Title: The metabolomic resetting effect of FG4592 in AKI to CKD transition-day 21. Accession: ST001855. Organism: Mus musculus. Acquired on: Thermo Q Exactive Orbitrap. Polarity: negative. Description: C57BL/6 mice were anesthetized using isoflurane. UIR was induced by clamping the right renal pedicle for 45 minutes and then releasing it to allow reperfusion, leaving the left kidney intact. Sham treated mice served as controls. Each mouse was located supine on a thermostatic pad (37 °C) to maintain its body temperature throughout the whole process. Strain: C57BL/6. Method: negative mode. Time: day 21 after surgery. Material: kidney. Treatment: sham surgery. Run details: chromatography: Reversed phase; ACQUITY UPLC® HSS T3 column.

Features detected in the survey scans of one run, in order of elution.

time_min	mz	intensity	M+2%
2.22	132.065	2.4e4	-
2.22	247.963	2.3e4	-
2.22	270.889	4.7e4	-
2.23	155.009	3.1e4	-
2.24	122.023	4.6e5	-
2.24	131.034	2.2e5	-
2.26	124.039	3.0e5	-
2.26	194.896	3.2e4	-
2.27	121.028	2.8e5	-
2.27	143.915	1.1e5	-
2.27	216.013	3.6e4	-
2.27	255.881	2.4e4	-
2.28	196.903	1.8e5	-
2.28	152.045	2.6e4	-
2.28	146.053	2.2e4	-
2.29	292.141	9.1e4	-
2.29	163.014	3.3e4	-
2.32	196.910	6.2e4	-
2.33	136.033	1.2e5	-
2.33	96.959	2.8e4	-
2.33	194.066	2.3e4	-
2.33	137.023	2.6e5	-
2.33	89.026	2.8e4	-
2.33	88.011	2.7e4	-
2.33	109.039	2.6e4	-
2.34	138.055	1.1e5	-
2.34	278.982	2.6e4	-
2.35	131.034	2.1e5	-
2.36	129.018	1.8e5	-
2.37	116.034	2.1e5	-
2.37	147.029	1.5e5	-
2.38	351.861	2.8e4	-
2.39	124.039	3.1e5	-
2.39	131.034	2.4e5	-
2.39	313.932	5.4e4	-
2.39	194.915	3.5e4	-
2.40	136.033	1.1e5	-
2.40	118.926	5.0e4	-
2.40	165.030	2.7e4	-
2.40	172.946	2.4e4	-
2.41	350.861	8.9e4	-
2.41	194.896	3.4e4	-
2.41	159.077	2.3e4	-
2.42	147.029	1.5e5	-
2.42	346.056	2.9e4	-
2.42	248.024	2.2e4	-
2.42	235.954	9.0e4	-
2.43	117.927	1.8e5	-
2.44	121.028	2.8e5	-
2.44	162.041	7.1e4	-
2.45	137.023	2.8e5	-
2.45	192.911	2.3e5	-
2.45	273.884	1.6e5	-
2.45	274.881	6.7e4	-
2.45	134.895	3.3e4	-
2.45	116.034	2.1e5	-
2.46	124.039	2.8e5	-
2.46	131.034	2.1e5	-
2.46	121.028	3.0e5	-
2.48	116.034	2.1e5	-
2.48	152.001	4.0e4	-
2.49	118.050	2.8e5	-
2.49	126.030	1.1e5	-
2.49	197.902	2.8e4	-
2.50	194.913	2.4e4	-
2.50	145.097	1.8e5	-
2.51	201.135	1.1e5	-
2.51	334.898	2.2e4	-
2.52	122.023	4.2e5	-
2.52	152.045	2.6e4	-
2.52	387.115	2.2e4	-
2.52	129.054	2.2e5	-
2.54	91.002	1.2e5	-
2.54	131.034	2.0e5	-
2.58	145.050	2.0e5	-
2.58	96.968	1.6e5	-
2.59	136.033	1.1e5	-
2.59	242.997	4.8e4	-
2.59	124.039	2.7e5	-
2.60	194.896	3.4e4	-
2.61	122.023	4.1e5	-
2.61	129.054	2.1e5	-
2.62	147.029	1.3e5	-
2.62	185.093	2.2e4	-
2.63	248.114	2.8e4	-
2.63	131.034	1.9e5	-
2.65	121.028	2.6e5	-
2.67	122.023	4.3e5	-
2.67	194.897	3.0e4	-
2.68	116.034	2.2e5	-
2.68	91.002	1.2e5	-
2.69	145.050	1.8e5	-
2.70	117.927	1.6e5	-
2.71	262.130	7.9e4	-
2.71	124.039	2.8e5	-
2.72	129.055	2.0e5	-
2.72	112.016	2.4e4	-
2.72	121.028	2.9e5	-
2.72	226.966	3.6e4	-
2.73	136.890	3.0e5	-
2.73	142.050	2.7e5	-
2.73	130.982	2.2e5	-
2.73	135.894	1.2e5	-
2.73	272.960	3.8e4	-
2.73	134.895	3.2e4	-
2.73	89.020	2.5e4	-
2.73	122.024	4.3e5	-
2.73	124.039	2.9e5	-
2.73	210.945	2.5e4	-
2.74	129.055	2.0e5	-
2.78	136.890	2.8e5	-
2.78	129.054	2.0e5	-
2.78	194.898	3.2e4	-
2.79	283.069	8.8e4	-
2.79	122.023	4.2e5	-
2.80	142.050	2.5e5	-
2.80	249.008	3.8e4	-
2.81	216.854	2.8e4	-
2.83	136.891	2.9e5	-
2.83	124.039	2.8e5	-
2.83	142.050	2.7e5	-
2.83	131.034	2.0e5	-
2.83	234.872	2.9e4	-
2.85	173.104	3.1e4	-
2.85	189.034	3.0e4	-
2.85	423.031	2.4e4	-
2.85	256.920	3.0e4	-
2.86	121.028	2.5e5	-
2.86	205.035	2.7e4	-
2.86	150.041	2.2e4	-
2.86	141.055	3.0e4	-
2.86	134.895	2.8e4	-
2.86	330.047	2.6e4	-
2.87	129.055	2.4e5	-
2.87	194.897	3.1e4	-
2.87	245.126	2.6e4	-
2.87	213.880	2.4e4	-
2.88	136.890	3.1e5	-
2.88	286.004	1.4e5	-
2.88	380.063	4.7e4	-
2.88	215.103	3.0e4	-
2.88	237.871	2.9e4	-
2.89	121.028	2.8e5	-
2.89	150.041	2.2e4	-
2.89	232.130	3.6e4	-
2.90	145.050	1.8e5	-
2.90	90.026	1.3e5	-
2.91	122.024	4.4e5	-
2.91	143.915	1.4e5	-
2.91	249.008	4.7e4	-
2.92	126.030	1.0e5	-
2.92	288.937	4.2e4	-
2.92	240.871	3.7e4	-
2.92	336.061	3.5e4	-
2.93	374.019	3.8e4	-
2.93	143.053	2.7e4	-
2.93	194.897	2.6e4	-
2.96	274.094	4.0e5	-
2.96	142.050	3.8e5	-
2.96	337.090	4.3e4	-
2.96	206.013	2.9e4	-
2.96	121.028	3.0e5	-
2.96	129.055	2.3e5	-
2.96	129.018	1.9e5	-
2.96	147.029	1.5e5	-
2.96	180.015	4.4e4	-
2.97	273.008	2.1e5	-
2.97	244.068	8.7e4	-
2.97	188.092	7.1e4	-
2.97	230.013	5.0e4	-
2.97	202.072	2.5e4	-
2.97	260.046	2.2e4	-
2.98	136.890	3.1e5	-
2.98	115.919	2.1e5	-
2.98	143.915	1.7e5	-
2.98	242.078	4.4e4	-
2.98	186.022	3.0e4	-
2.99	118.050	2.7e5	-
2.99	134.896	2.8e4	-
3.00	137.023	2.7e5	-
3.01	129.055	2.1e5	-
3.01	232.925	3.8e4	-
3.01	255.881	3.6e4	-
3.01	209.934	3.3e4	-
3.01	89.026	2.3e4	-
3.01	215.129	2.2e4	-
3.02	117.927	1.6e5	-
3.02	325.108	1.2e5	-
3.02	245.013	1.1e5	-
3.02	429.116	4.3e4	-
3.02	182.070	2.6e4	-
3.02	365.003	2.2e4	-
3.03	121.028	3.2e5	-
3.03	136.890	2.6e5	-
3.03	236.002	1.7e5	-
3.03	292.141	1.7e5	-
3.03	383.124	1.1e5	-
3.03	279.993	1.1e5	-
3.03	249.982	1.1e5	-
3.03	248.054	9.6e4	-
3.03	294.048	9.1e4	-
3.03	310.097	8.4e4	-
3.03	354.033	7.4e4	-
3.03	202.108	6.5e4	-
3.03	333.121	6.0e4	-
3.03	310.025	5.8e4	-
3.03	119.049	3.4e4	-
3.03	316.891	3.0e4	-
3.03	264.029	2.6e4	-
3.03	217.991	2.4e4	-
3.05	148.952	3.6e4	-
3.05	188.100	2.2e4	-
3.06	152.028	3.9e5	-
3.07	122.023	4.2e5	-
3.09	124.039	2.9e5	-
3.09	145.050	1.6e5	-
3.09	82.953	1.1e5	-
3.09	234.988	8.8e4	-
3.09	302.066	3.1e4	-
3.09	236.985	3.0e4	-
3.09	150.041	2.3e4	-
3.10	127.014	1.6e5	-
3.10	149.994	3.3e4	-
3.11	136.033	3.7e5	-
3.11	303.060	1.9e5	-
3.11	325.042	1.2e5	-
3.11	280.087	1.0e5	-
3.11	208.985	2.8e4	-
3.12	152.022	2.8e5	-
3.12	265.007	9.2e4	-
3.12	251.951	4.8e4	-
3.12	280.985	4.6e4	-
3.12	350.096	3.5e4	-
3.12	92.673	2.9e4	-
3.12	392.068	2.5e4	-
3.12	108.019	2.4e4	-
3.12	116.034	2.3e5	-
3.12	214.022	1.6e5	-
3.12	222.077	4.8e4	-
3.12	132.980	4.1e4	-
3.12	219.014	3.6e4	-
3.12	196.984	3.3e4	-
3.12	116.920	3.0e4	-
3.12	248.957	3.0e4	-
3.13	142.050	2.8e5	-
3.13	136.027	2.6e5	-
3.13	318.029	2.4e5	-
3.13	370.138	1.8e5	-
3.13	254.080	1.6e5	36
3.13	146.081	8.2e4	-
3.13	94.979	4.9e4	-
3.13	309.047	4.6e4	-
3.13	187.002	3.8e4	-
3.13	161.081	2.8e4	-
3.14	112.984	4.2e5	-
3.14	134.046	3.6e5	-
3.14	129.055	2.4e5	-
3.14	281.100	1.4e5	-
3.14	126.030	1.2e5	-
3.14	437.215	1.1e5	-
3.14	322.078	1.0e5	-
3.14	260.046	5.8e4	-
3.14	321.081	3.3e4	-
3.14	219.101	3.2e4	-
3.14	283.104	2.3e4	-
3.14	202.072	2.2e4	-
3.15	244.068	1.8e5	23
3.15	230.013	4.9e4	-
3.15	332.977	3.0e4	-
3.15	316.891	2.9e4	-
3.15	270.994	2.2e4	-
3.16	136.027	3.9e5	-
3.16	293.053	1.0e5	-
3.16	150.041	8.4e4	-
3.16	317.000	7.6e4	-
3.16	187.108	7.3e4	-
3.16	249.012	7.3e4	-
3.16	235.957	6.9e4	-
3.16	173.004	6.6e4	-
3.16	264.990	5.9e4	-
3.16	181.036	5.2e4	-
3.16	92.024	4.6e4	-
3.16	271.071	3.5e4	-
3.16	192.989	3.4e4	-
3.16	232.962	3.1e4	-
3.16	402.089	2.5e4	-
3.16	309.026	2.4e4	-
3.16	464.059	2.4e4	-
3.16	236.955	2.3e4	-
3.16	137.023	2.6e5	-
3.16	171.007	2.0e5	-
3.16	203.018	9.8e4	-
3.16	203.006	8.7e4	-
3.16	186.022	3.4e4	-
3.16	100.932	2.9e4	-
3.16	238.913	2.6e4	-
3.17	269.015	3.1e4	-
3.18	122.023	4.7e5	-
3.18	91.002	1.5e5	-
3.18	150.041	6.1e4	-
3.18	302.136	2.3e4	-
3.19	378.970	2.8e4	-
3.20	194.896	2.3e4	-
3.22	130.982	2.5e5	-
3.22	129.055	2.2e5	-
3.22	476.095	8.4e4	-
3.22	235.954	5.5e4	-
3.22	269.126	2.3e4	-
3.22	124.039	3.0e5	-
3.22	160.975	1.7e5	-
3.22	143.915	1.6e5	-
3.22	159.978	1.5e5	-
3.22	662.104	3.7e4	-
3.22	194.896	3.1e4	-
3.23	166.050	1.3e5	-
3.24	350.861	4.9e4	-
3.24	274.881	4.6e4	-
3.25	122.023	4.4e5	-
3.25	142.050	2.8e5	-
3.25	131.034	2.1e5	-
3.25	273.884	1.0e5	-
3.25	126.030	1.0e5	-
3.25	256.920	3.3e4	-
3.25	194.915	3.1e4	-
3.25	197.903	2.3e4	-
3.25	143.915	1.7e5	-
3.25	188.092	4.2e4	-
3.26	238.870	3.0e4	-
3.27	134.895	2.5e4	-
3.27	150.041	2.5e4	-
3.28	313.932	2.9e4	-
3.28	196.903	1.7e5	-
3.28	145.097	1.3e5	-
3.28	255.881	3.3e4	-
3.28	194.897	2.9e4	-
3.28	179.045	2.3e4	-
3.30	302.136	2.2e4	-
3.31	146.027	8.7e4	-
3.32	129.054	2.1e5	-
3.32	84.950	4.1e4	-
3.32	131.034	2.1e5	-
3.32	145.050	1.7e5	-
3.32	362.056	2.2e4	-
3.33	131.983	3.8e4	-
3.35	219.077	2.7e4	-
3.36	262.130	2.0e5	-
3.36	248.024	2.7e4	-
3.36	286.913	3.1e4	-
3.37	129.055	2.2e5	-
3.37	91.002	1.4e5	-
3.37	152.001	3.5e4	-
3.37	174.022	2.7e4	-
3.37	311.030	2.7e4	-
3.38	124.039	3.1e5	-
3.38	121.028	2.8e5	-
3.38	201.124	1.0e5	-
3.38	205.035	3.3e4	-
3.38	263.024	2.9e4	-
3.38	194.898	2.3e4	-
3.39	261.146	1.2e5	-
3.39	273.074	7.3e4	-
3.39	159.981	3.4e4	-
3.39	168.029	2.3e4	-
3.40	227.067	9.8e4	-
3.40	122.024	4.5e5	-
3.40	134.046	3.7e5	-
3.40	263.045	1.3e5	33
3.40	194.896	2.5e4	-
3.41	136.890	3.0e5	-
3.41	130.982	2.3e5	-
3.41	290.064	4.2e4	-
3.43	367.000	7.6e4	-
3.44	335.062	9.6e4	-
3.46	180.102	3.0e4	-
3.46	304.054	2.6e4	-
3.46	258.135	2.4e4	-
3.47	385.010	3.4e4	-
3.47	168.066	3.0e4	-
3.47	342.120	2.4e4	-
3.47	337.045	2.2e4	-
3.49	121.028	2.9e5	-
3.49	142.050	2.5e5	-
3.49	303.051	2.1e5	-
3.49	176.038	8.5e4	-
3.49	305.048	7.4e4	-
3.49	129.055	2.2e5	-
3.49	268.071	7.6e4	-
3.49	274.892	2.7e4	-
3.50	535.156	7.4e4	-
3.50	349.997	3.1e4	-
3.50	365.051	2.3e4	-
3.50	136.890	2.8e5	-
3.50	330.070	1.7e5	-
3.50	351.036	6.3e4	-
3.50	365.003	2.6e4	-
3.50	557.138	2.3e4	-
3.51	124.039	2.8e5	-
3.53	397.032	4.6e4	-
3.53	267.059	4.0e4	-
3.53	122.023	4.6e5	-
